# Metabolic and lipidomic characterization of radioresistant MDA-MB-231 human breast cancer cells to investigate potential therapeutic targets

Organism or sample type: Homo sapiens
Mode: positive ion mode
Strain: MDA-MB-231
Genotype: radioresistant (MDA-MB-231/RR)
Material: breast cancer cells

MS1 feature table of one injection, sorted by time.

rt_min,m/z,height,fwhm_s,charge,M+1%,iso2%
0.73,985.7,2.4e4,4,-,-,-
0.73,792.6,2.1e4,5,-,-,-
0.73,1032.9,1.9e4,5,-,-,-
0.73,815.1,3.9e4,5,-,-,-
0.73,608.1,3.9e4,4,-,-,-
0.73,834.1,2.8e4,9,-,-,-
0.73,821.8,2.4e4,2,-,-,-
0.73,564.0,2.4e4,6,-,-,-
0.73,746.8,2.2e4,1,-,-,-
0.73,810.6,2.8e4,6,-,-,-
0.73,897.0,2.7e4,4,-,-,-
0.73,1033.8,2.6e4,2,-,-,-
0.73,810.7,2.6e4,3,-,-,-
0.73,687.3,2.5e4,8,-,-,-
0.73,763.0,2.4e4,6,-,-,-
0.73,626.0,2.2e4,12,-,-,-
0.73,764.2,1.9e4,3,-,-,-
0.74,797.1,2.7e4,11,-,-,-
0.74,806.2,2.5e4,7,-,-,-
0.74,613.3,2.4e4,4,-,-,-
0.74,784.0,2.1e4,4,-,-,-
0.74,730.4,2.1e4,3,-,-,-
0.74,583.0,2.1e4,4,-,-,-
0.74,812.8,2.3e4,3,-,-,-
0.74,643.1,2.1e4,7,-,-,-
0.74,826.4,2.0e4,3,-,-,-
0.74,1007.6,2.0e4,2,-,-,-
0.74,897.6,3.5e4,1,-,-,-
0.74,985.3,3.5e4,6,-,-,-
0.74,733.5,3.4e4,11,-,-,-
0.74,627.0,3.4e4,6,-,-,-
0.74,576.1,2.7e4,3,-,-,-
0.74,622.5,2.3e4,2,-,-,-
0.74,816.8,3.7e4,9,-,-,-
0.74,624.9,2.8e4,6,-,-,-
0.74,703.5,2.8e4,3,-,-,-
0.74,591.1,2.3e4,2,-,-,-
0.74,1036.8,2.3e4,3,-,-,-
0.74,1019.6,2.3e4,7,-,-,-
0.74,777.4,2.2e4,3,-,-,-
0.74,565.0,2.1e4,7,-,-,-
0.74,720.7,3.9e4,1,-,-,-
0.74,624.9,3.1e4,11,-,-,-
0.74,790.3,2.9e4,6,-,-,-
0.74,811.4,2.4e4,8,-,-,-
0.74,1072.8,2.0e4,1,-,-,-
0.74,828.0,1.9e4,3,-,-,-
0.75,585.6,3.1e4,1,-,-,-
0.75,772.7,2.3e4,9,-,-,-
0.75,823.7,2.1e4,8,-,-,-
0.75,984.7,1.9e4,5,-,-,-
0.75,834.9,3.2e4,6,-,-,-
0.75,762.4,2.4e4,1,-,-,-
0.75,605.9,2.3e4,2,-,-,-
0.75,642.0,2.3e4,7,-,-,-
0.75,843.4,2.0e4,2,-,-,-
0.75,586.3,2.9e4,3,-,-,-
0.75,752.3,2.6e4,2,-,-,-
0.75,733.9,2.4e4,2,-,-,-
0.75,1042.1,2.2e4,12,1,81,-
0.75,806.7,2.0e4,1,-,-,-
0.75,1168.3,1.9e4,4,-,-,-
0.75,790.6,3.1e4,7,-,-,-
0.75,835.4,2.1e4,5,-,-,-
0.76,1036.0,3.9e4,2,-,-,-
0.76,685.0,2.9e4,5,-,-,-
0.76,811.3,2.4e4,11,-,-,-
0.76,775.5,2.2e4,3,-,-,-
0.76,564.9,2.0e4,8,-,-,-
0.76,522.6,1.9e4,12,-,-,-
0.76,624.3,3.7e4,1,-,-,-
0.76,792.2,2.8e4,6,-,-,-
0.76,523.2,2.4e4,3,-,-,-
0.76,612.3,2.3e4,2,-,-,-
0.76,748.4,2.3e4,11,-,-,-
0.76,842.0,2.0e4,5,1,81,-
0.76,746.5,3.3e4,6,-,-,-
0.76,623.1,2.8e4,4,-,-,-
0.76,769.3,2.5e4,3,-,-,-
0.76,820.8,2.3e4,3,-,-,-
0.76,796.0,2.0e4,1,-,-,-
0.76,1009.3,4.0e4,6,-,-,-
0.76,815.3,3.6e4,10,-,-,-
0.76,734.5,3.2e4,6,-,-,-
0.76,612.0,3.2e4,8,-,-,-
0.76,734.9,2.7e4,1,-,-,-
0.76,613.3,2.6e4,3,-,-,-
0.76,485.0,2.3e4,11,-,-,-
0.76,663.2,2.3e4,2,-,-,-
0.76,704.8,2.0e4,1,-,-,-
0.76,718.4,2.0e4,7,-,-,-
0.76,704.4,2.8e4,3,-,-,-
0.76,1034.2,2.3e4,2,-,-,-
0.76,624.1,2.2e4,1,-,-,-
0.76,606.4,2.1e4,5,-,-,-
0.76,778.3,2.0e4,5,-,-,-
0.76,790.8,1.9e4,3,-,-,-
0.77,609.3,3.9e4,4,-,-,-
0.77,594.0,3.5e4,13,-,-,-
0.77,564.3,2.5e4,5,-,-,-
